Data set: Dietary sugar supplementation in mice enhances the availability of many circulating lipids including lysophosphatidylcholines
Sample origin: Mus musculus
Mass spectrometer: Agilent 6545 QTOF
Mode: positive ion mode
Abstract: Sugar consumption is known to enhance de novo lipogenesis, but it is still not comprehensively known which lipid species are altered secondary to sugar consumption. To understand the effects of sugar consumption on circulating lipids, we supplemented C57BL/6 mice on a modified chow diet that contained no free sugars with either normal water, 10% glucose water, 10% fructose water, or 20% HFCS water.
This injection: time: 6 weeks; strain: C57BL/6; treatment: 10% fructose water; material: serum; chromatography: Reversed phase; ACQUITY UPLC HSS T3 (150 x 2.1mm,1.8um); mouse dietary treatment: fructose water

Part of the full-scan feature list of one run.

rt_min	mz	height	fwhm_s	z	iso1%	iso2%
1.34	190.1	6.1e2	5	-	-	-
1.34	219.1	5.6e2	5	-	-	-
1.34	200.1	5.4e2	4	-	-	-
1.34	251.1	5.1e2	11	-	-	-
1.34	452.2	5.1e2	4	-	-	-
1.34	228.1	4.7e2	5	-	-	-
1.34	211.2	4.5e2	3	-	-	-
1.34	216.2	4.5e2	5	-	-	-
1.34	223.1	4.2e2	3	-	-	-
1.34	222.1	4.0e2	10	-	-	-
1.35	393.2	2.4e3	2	-	-	-
1.35	191.1	2.2e3	3	-	-	-
1.35	169.1	2.0e3	5	-	-	-
1.35	205.1	1.5e3	6	-	-	-
1.35	179.1	1.5e3	4	-	-	-
1.35	297.1	1.2e3	6	-	-	-
1.35	183.1	1.2e3	3	-	-	-
1.35	150.1	1.2e3	9	-	-	-
1.35	358.2	1.1e3	5	-	-	-
1.35	169.1	1.1e3	6	-	-	-
1.35	199.1	1.0e3	6	-	-	-
1.35	151.1	1.0e3	6	-	-	-
1.35	199.1	9.4e2	5	-	-	-
1.35	446.3	9.4e2	6	-	-	-
1.35	170.1	9.3e2	3	-	-	-
1.35	196.1	9.2e2	4	-	-	-
1.35	784.5	8.9e2	6	-	-	-
1.35	222.1	7.8e2	3	-	-	-
1.35	577.4	7.8e2	4	-	-	-
1.35	445.3	7.6e2	5	-	-	-
1.35	172.1	6.3e2	3	-	-	-
1.35	300.2	6.3e2	3	-	-	-
1.35	182.1	6.2e2	6	-	-	-
1.35	666.4	6.0e2	5	-	-	-
1.35	178.1	5.9e2	4	-	-	-
1.35	182.2	5.8e2	6	-	-	-
1.35	309.2	5.0e2	6	-	-	-
1.35	621.4	4.9e2	4	-	-	-
1.35	710.4	4.9e2	4	-	-	-
1.35	250.1	4.5e2	4	-	-	-
1.35	187.1	4.4e2	5	-	-	-
1.35	235.2	4.2e2	4	-	-	-
1.35	225.1	4.2e2	7	-	-	-
1.36	158.1	2.7e3	5	1	18	-
1.36	235.2	2.6e3	4	1	25	21
1.36	218.1	1.9e3	4	-	-	-
1.36	152.1	1.8e3	5	-	-	-
1.36	696.4	1.8e3	6	1	33	-
1.36	196.1	1.7e3	5	-	-	-
1.36	229.2	1.6e3	3	-	-	-
1.36	194.1	1.5e3	2	-	-	-
1.36	185.1	1.5e3	3	-	-	-
1.36	402.2	1.1e3	6	1	35	-
1.36	153.1	1.1e3	10	-	-	-
1.36	241.2	1.1e3	4	-	-	-
1.36	490.3	1.1e3	6	1	44	-
1.36	302.2	9.9e2	3	-	-	-
1.36	249.1	9.8e2	7	-	-	-
1.36	242.1	9.5e2	6	-	-	-
1.36	197.2	8.9e2	4	-	-	-
1.36	165.1	7.0e2	8	-	-	-
1.36	253.1	7.0e2	6	-	-	-
1.36	246.2	6.4e2	8	-	-	-
1.36	184.1	6.3e2	2	-	-	-
1.36	178.1	6.2e2	6	-	-	-
1.36	189.1	5.8e2	7	-	-	-
1.36	547.3	5.4e2	7	-	-	-
1.36	232.1	5.4e2	9	-	-	-
1.36	828.5	5.3e2	5	-	-	-
1.36	186.1	5.2e2	4	-	-	-
1.36	201.2	5.2e2	6	-	-	-
1.36	489.3	5.0e2	6	-	-	-
1.36	236.1	4.7e2	5	-	-	-
1.36	533.3	4.7e2	4	-	-	-
1.36	172.1	4.7e2	7	-	-	-
1.36	187.1	4.0e2	8	-	-	-
1.36	256.2	4.0e2	3	-	-	-
1.36	252.1	3.9e2	10	-	-	-
1.36	533.8	3.9e2	3	-	-	-
1.36	244.1	3.7e2	3	-	-	-
1.36	267.2	3.5e2	4	-	-	-
1.37	407.2	2.2e3	5	1	17	-
1.37	217.1	1.7e3	2	-	-	-
1.37	165.1	1.5e3	5	-	-	-
1.37	181.2	1.4e3	3	-	-	-
1.37	740.5	1.2e3	6	1	41	-
1.37	451.2	1.2e3	5	-	-	-
1.37	534.3	1.1e3	6	-	-	-
1.37	495.2	1.1e3	5	-	-	-
1.37	181.1	1.0e3	7	-	-	-
1.37	578.3	9.8e2	6	-	-	-
1.37	622.4	9.0e2	5	-	-	-
1.37	208.1	8.5e2	5	-	-	-
1.37	199.2	7.6e2	4	-	-	-
1.37	157.1	7.3e2	5	-	-	-
1.37	207.1	7.2e2	7	-	-	-
1.37	594.4	7.0e2	7	-	-	-
1.37	638.4	6.7e2	6	-	-	-
1.37	216.2	6.6e2	3	-	-	-
1.37	220.1	6.5e2	3	-	-	-
1.37	423.3	6.5e2	3	-	-	-
1.37	198.2	6.1e2	5	-	-	-
1.37	226.2	5.1e2	8	-	-	-
1.37	224.1	5.1e2	5	-	-	-
1.37	384.2	5.0e2	5	-	-	-
1.37	173.1	4.9e2	6	-	-	-
1.37	254.2	4.8e2	3	-	-	-
1.37	171.1	4.8e2	5	-	-	-
1.37	252.2	4.7e2	10	-	-	-
1.37	474.3	4.5e2	13	-	-	-
1.37	240.1	4.2e2	5	-	-	-
1.37	600.4	4.0e2	3	-	-	-
1.37	260.2	3.8e2	3	-	-	-
1.37	186.1	3.7e2	6	-	-	-
1.37	270.2	3.4e2	4	-	-	-
1.37	253.1	1.3e3	5	-	-	-
1.37	150.1	1.2e3	6	-	-	-
1.37	197.1	8.1e2	5	-	-	-
1.37	180.1	7.4e2	8	-	-	-
1.37	314.2	6.3e2	7	-	-	-
1.37	189.1	5.6e2	12	-	-	-
1.37	213.1	5.5e2	6	-	-	-
1.37	223.1	5.1e2	11	-	-	-
1.37	234.1	4.5e2	8	-	-	-
1.37	298.2	3.8e2	4	-	-	-
1.37	225.2	3.6e2	7	-	-	-
1.38	166.1	2.0e3	7	-	-	-
1.38	521.3	1.6e3	8	-	-	-
1.38	214.1	1.6e3	4	1	23	-
1.38	226.1	1.3e3	3	-	-	-
1.38	247.1	1.2e3	4	-	-	-
1.38	385.1	1.1e3	3	-	-	-
1.38	539.3	1.0e3	4	-	-	-
1.38	341.1	9.9e2	5	-	-	-
1.38	184.1	9.1e2	5	-	-	-
1.38	701.4	8.7e2	5	-	-	-
1.38	167.1	8.1e2	4	-	-	-
1.38	583.3	8.0e2	4	-	-	-
1.38	789.4	5.3e2	4	-	-	-
1.38	213.2	4.9e2	6	-	-	-
1.38	428.2	4.5e2	4	-	-	-
1.38	478.3	4.4e2	6	-	-	-
1.38	348.1	3.8e2	3	-	-	-
1.39	613.3	2.1e3	5	1	36	-
1.39	506.3	1.1e3	7	-	-	-
1.39	511.3	8.2e2	6	-	-	-
1.39	555.3	6.3e2	7	-	-	-
1.39	199.2	5.8e2	3	-	-	-
1.39	627.3	5.6e2	5	-	-	-
1.39	207.2	4.1e2	6	-	-	-
1.39	526.9	3.4e2	3	-	-	-
1.40	657.4	1.6e3	4	1	35	-
1.40	191.0	1.5e3	5	-	-	-
1.40	467.2	1.1e3	5	-	-	-
1.40	503.3	8.6e2	6	1	42	-
1.40	210.2	8.5e2	3	-	-	-
1.40	362.2	6.6e2	6	-	-	-
1.40	429.2	6.3e2	4	-	-	-
1.40	406.2	5.4e2	4	-	-	-
1.40	682.4	4.4e2	5	-	-	-
1.40	401.3	3.7e2	5	-	-	-
1.41	155.2	1.6e3	6	-	-	-
1.41	203.1	1.2e3	3	-	-	-
1.41	176.1	1.2e3	4	-	-	-
1.41	195.1	1.1e3	8	-	-	-
1.41	418.3	8.7e2	8	-	-	-
1.41	550.3	7.7e2	7	-	-	-
1.41	197.2	6.7e2	3	-	-	-
1.41	745.4	6.7e2	4	-	-	-
1.41	296.2	4.6e2	10	-	-	-
1.41	522.3	4.3e2	6	-	-	-
1.41	473.2	4.1e2	4	-	-	-
1.42	415.3	2.3e3	7	1	31	-
1.42	379.2	1.9e3	5	1	25	-
1.42	227.0	1.8e3	4	-	-	-
1.42	188.1	1.7e3	9	-	-	-
1.42	363.2	1.4e3	3	-	-	-
1.42	459.3	1.4e3	6	1	31	-
1.42	526.3	1.3e3	5	-	-	-
1.42	183.1	1.2e3	4	-	-	-
1.42	462.3	1.2e3	6	-	-	-
1.42	318.2	9.6e2	6	-	-	-
1.42	165.1	9.4e2	3	-	-	-
1.42	206.2	7.2e2	6	-	-	-
1.42	225.2	6.2e2	6	-	-	-
1.42	566.4	4.7e2	6	-	-	-
1.42	450.2	3.7e2	4	-	-	-
1.42	230.1	2.1e3	4	-	-	-
1.42	423.2	1.3e3	5	-	-	-
1.42	220.1	8.7e2	4	-	-	-
1.42	170.1	7.7e2	4	-	-	-
1.42	210.2	5.0e2	2	-	-	-
1.42	430.9	4.9e2	2	-	-	-
1.43	335.2	2.2e3	5	-	-	-
1.43	291.1	2.0e3	5	1	18	-
1.43	155.1	8.1e2	4	-	-	-
1.43	271.0	7.3e2	4	-	-	-
1.43	385.3	7.2e2	3	-	-	-
1.43	164.1	5.2e2	5	-	-	-
1.43	196.2	3.8e2	3	-	-	-
1.44	453.2	2.2e3	3	1	22	-
1.44	216.1	1.7e3	3	-	-	-
1.44	384.8	1.7e3	3	-	-	-
1.44	162.1	1.6e3	4	-	-	-
1.44	247.1	1.0e3	6	-	-	-
1.44	541.3	9.3e2	4	-	-	-
1.44	176.1	7.3e2	5	-	-	-
1.44	236.2	6.6e2	13	-	-	-
1.44	211.1	6.2e2	5	-	-	-
1.44	585.3	6.0e2	4	-	-	-
1.44	229.2	4.1e2	2	-	-	-
1.44	179.2	3.7e2	6	-	-	-
1.44	208.2	3.5e2	7	-	-	-
1.44	391.2	3.4e2	6	-	-	-
1.45	173.1	2.5e3	8	-	-	-
1.45	177.1	2.3e3	3	-	-	-
1.45	155.1	2.2e3	2	-	-	-
1.45	240.2	1.5e3	2	-	-	-
1.45	245.1	1.2e3	4	-	-	-
1.45	497.2	1.2e3	4	-	-	-
1.45	374.2	1.0e3	4	-	-	-
1.45	172.1	8.8e2	3	-	-	-
1.45	156.1	8.5e2	4	-	-	-
1.45	333.2	7.1e2	4	-	-	-
1.45	230.2	6.6e2	6	-	-	-
1.45	287.0	5.4e2	6	-	-	-
1.45	395.2	5.4e2	8	-	-	-
1.45	578.4	4.0e2	3	-	-	-
1.46	190.1	2.0e3	3	-	-	-
1.46	402.3	1.1e3	6	-	-	-
1.46	319.2	9.4e2	2	-	-	-
1.46	289.1	9.1e2	4	-	-	-
1.46	490.3	7.3e2	4	-	-	-
1.46	534.3	6.3e2	5	-	-	-
1.46	386.2	6.1e2	6	-	-	-
1.46	363.2	6.0e2	4	-	-	-
1.46	233.1	5.8e2	9	-	-	-
1.46	347.2	5.5e2	6	-	-	-
1.46	407.2	4.4e2	4	-	-	-
1.46	323.1	3.6e2	3	-	-	-
1.47	233.1	1.3e3	3	-	-	-
1.47	156.0	1.2e3	6	-	-	-
1.47	275.1	9.7e2	4	-	-	-
1.47	446.3	9.1e2	5	-	-	-
1.47	246.2	4.7e2	5	-	-	-
1.47	199.1	4.6e2	8	-	-	-
1.47	329.1	3.8e2	9	-	-	-
1.47	151.1	3.6e2	3	-	-	-
1.47	358.2	1.2e3	7	-	-	-
1.47	231.1	1.2e3	4	-	-	-
1.47	297.2	8.9e2	7	-	-	-
1.47	233.2	6.8e2	3	-	-	-
1.47	303.1	6.4e2	6	-	-	-
1.47	341.2	6.3e2	5	-	-	-
1.47	267.1	3.8e2	7	-	-	-
1.47	504.3	3.6e2	2	-	-	-
1.48	194.1	9.3e2	13	-	-	-
1.48	253.2	7.1e2	6	-	-	-
1.48	314.2	6.1e2	7	-	-	-
1.48	342.2	4.5e2	6	-	-	-
1.48	298.2	3.8e2	7	-	-	-
1.49	333.2	4.1e2	6	-	-	-
1.50	637.3	1.9e3	2	-	-	-
1.50	245.1	9.3e2	7	-	-	-
1.50	357.1	3.7e2	3	-	-	-
1.51	265.0	5.6e2	14	-	-	-
1.51	391.8	4.4e2	2	-	-	-
1.52	289.2	1.0e3	6	-	-	-
1.52	153.1	1.0e3	4	-	-	-
1.52	330.2	5.1e2	7	-	-	-
1.52	302.2	4.4e2	7	-	-	-
1.52	415.3	4.1e2	2	-	-	-
1.52	301.2	4.1e2	2	-	-	-
1.52	178.2	4.0e2	4	-	-	-
1.52	250.2	3.6e2	5	-	-	-
1.52	215.1	1.1e3	2	-	-	-
1.52	300.7	9.8e2	3	-	-	-
1.52	516.3	7.6e2	3	-	-	-
1.52	434.8	6.2e2	4	-	-	-
1.52	259.1	3.8e2	7	-	-	-
1.53	193.1	1.1e3	4	-	-	-
1.53	527.3	8.5e2	5	-	-	-
1.53	192.2	7.9e2	3	-	-	-
1.53	560.4	6.9e2	5	-	-	-
1.53	400.3	6.8e2	4	-	-	-
1.53	186.2	6.1e2	10	-	-	-
1.53	384.2	5.9e2	6	-	-	-
1.53	444.3	5.7e2	3	-	-	-
1.53	177.1	5.5e2	5	-	-	-
1.53	428.3	5.3e2	3	-	-	-
1.53	191.1	5.1e2	7	-	-	-
1.53	593.4	4.3e2	2	-	-	-
1.53	227.1	4.1e2	7	-	-	-
1.53	430.3	4.1e2	7	-	-	-
1.53	229.1	4.1e2	2	-	-	-
1.54	351.2	1.6e3	4	-	-	-
1.54	153.1	1.2e3	3	-	-	-
1.54	236.2	1.0e3	6	-	-	-
1.54	428.3	1.0e3	7	-	-	-
1.54	340.2	8.1e2	7	-	-	-
1.54	167.1	7.7e2	6	-	-	-
1.54	549.3	6.8e2	4	-	-	-
1.54	356.2	5.9e2	4	-	-	-
1.54	504.3	5.5e2	4	-	-	-
1.54	527.8	5.0e2	4	-	-	-
1.54	505.8	5.0e2	6	-	-	-
1.54	416.3	4.7e2	6	-	-	-
1.54	372.3	4.6e2	5	-	-	-
1.54	571.4	4.5e2	4	-	-	-
1.54	474.3	4.4e2	4	-	-	-
1.54	267.2	4.4e2	11	-	-	-
1.54	604.4	4.3e2	6	-	-	-
1.54	351.9	4.0e2	5	-	-	-
1.55	513.4	2.1e3	5	1	35	-
1.55	1051.7	1.3e3	3	1	58	-
1.55	472.3	9.4e2	6	-	-	-
1.55	242.9	8.2e2	18	-	-	-
1.55	516.3	7.1e2	4	-	-	-
1.55	312.2	6.3e2	4	-	-	-
1.55	904.6	5.4e2	4	-	-	-
1.55	181.1	5.3e2	9	-	-	-
1.55	386.3	4.5e2	7	-	-	-
1.55	567.4	4.5e2	2	-	-	-
1.55	188.2	4.2e2	4	-	-	-
1.55	311.2	4.0e2	10	-	-	-
1.55	281.2	3.5e2	6	-	-	-
1.55	948.6	3.4e2	4	-	-	-
1.56	461.3	1.1e3	5	-	-	-
1.56	505.3	1.1e3	5	-	-	-
1.56	351.6	1.0e3	5	-	-	-
1.56	384.3	8.1e2	5	-	-	-
1.56	184.2	7.1e2	11	-	-	-
1.56	284.2	5.9e2	5	-	-	-
1.56	483.8	5.6e2	5	-	-	-
1.56	335.2	4.1e2	2	-	-	-
1.56	215.1	1.8e3	2	-	-	-
1.56	816.5	1.2e3	5	1	38	-
1.56	483.3	1.1e3	4	-	-	-
1.56	439.3	9.9e2	6	-	-	-
1.56	860.5	8.9e2	5	1	40	-
1.56	417.3	8.4e2	4	-	-	-
1.56	287.1	7.9e2	3	-	-	-
1.56	206.2	7.8e2	3	-	-	-
1.56	202.2	7.6e2	7	-	-	-
1.56	257.2	5.5e2	2	-	-	-
1.56	461.8	5.4e2	4	-	-	-
1.56	439.8	5.2e2	4	-	-	-
1.56	462.8	5.0e2	13	-	-	-
1.56	250.2	4.9e2	9	-	-	-
1.56	408.8	4.8e2	4	-	-	-
1.56	576.9	4.6e2	2	-	-	-
1.56	417.8	4.3e2	4	-	-	-
1.56	638.8	4.1e2	20	-	-	-
1.56	303.2	4.0e2	4	-	-	-
1.56	386.7	3.7e2	2	-	-	-
1.56	414.3	3.4e2	4	-	-	-
1.57	264.2	7.1e2	5	-	-	-
1.57	576.4	6.5e2	4	-	-	-
1.57	347.2	4.5e2	13	-	-	-
1.57	170.1	4.3e2	8	-	-	-
1.57	456.8	3.9e2	6	-	-	-
1.57	223.1	3.5e2	5	-	-	-
1.58	772.5	1.5e3	5	1	47	-
1.58	192.2	1.2e3	6	-	-	-
1.58	296.2	7.7e2	3	-	-	-
1.58	278.2	6.8e2	2	-	-	-
1.58	179.1	4.9e2	10	-	-	-
1.58	334.7	4.7e2	4	-	-	-
1.58	225.2	4.5e2	8	-	-	-
1.58	193.2	3.7e2	3	-	-	-
1.58	252.1	3.5e2	2	-	-	-
1.58	331.2	3.4e2	3	-	-	-
1.59	684.4	2.4e3	5	1	37	-
1.59	215.1	2.0e3	3	-	-	-
1.59	728.4	1.9e3	5	1	38	-
1.59	273.2	1.8e3	2	-	-	-
1.59	156.1	1.6e3	7	-	-	-
1.59	206.2	1.1e3	2	-	-	-
1.59	320.2	6.3e2	4	-	-	-
1.59	340.2	5.4e2	7	-	-	-
1.59	151.1	5.4e2	10	-	-	-
1.59	323.2	5.1e2	5	-	-	-
1.59	204.2	4.8e2	6	-	-	-
1.59	488.3	4.4e2	4	-	-	-
1.59	198.1	3.5e2	6	-	-	-
1.60	640.4	2.1e3	6	1	32	-
1.60	166.1	1.5e3	8	-	-	-
1.60	238.1	1.1e3	7	-	-	-
1.60	257.2	8.6e2	4	-	-	-
1.60	444.3	5.1e2	5	-	-	-
1.60	670.4	4.5e2	6	-	-	-
1.60	207.2	4.3e2	4	-	-	-
1.60	255.2	4.1e2	6	-	-	-
1.60	814.8	3.9e2	16	-	-	-
1.60	250.2	3.8e2	5	-	-	-
1.61	197.1	9.1e2	6	-	-	-
1.61	237.1	8.8e2	6	-	-	-
1.61	175.1	5.3e2	8	-	-	-
1.61	434.9	4.0e2	11	-	-	-
1.61	267.2	3.6e2	8	-	-	-
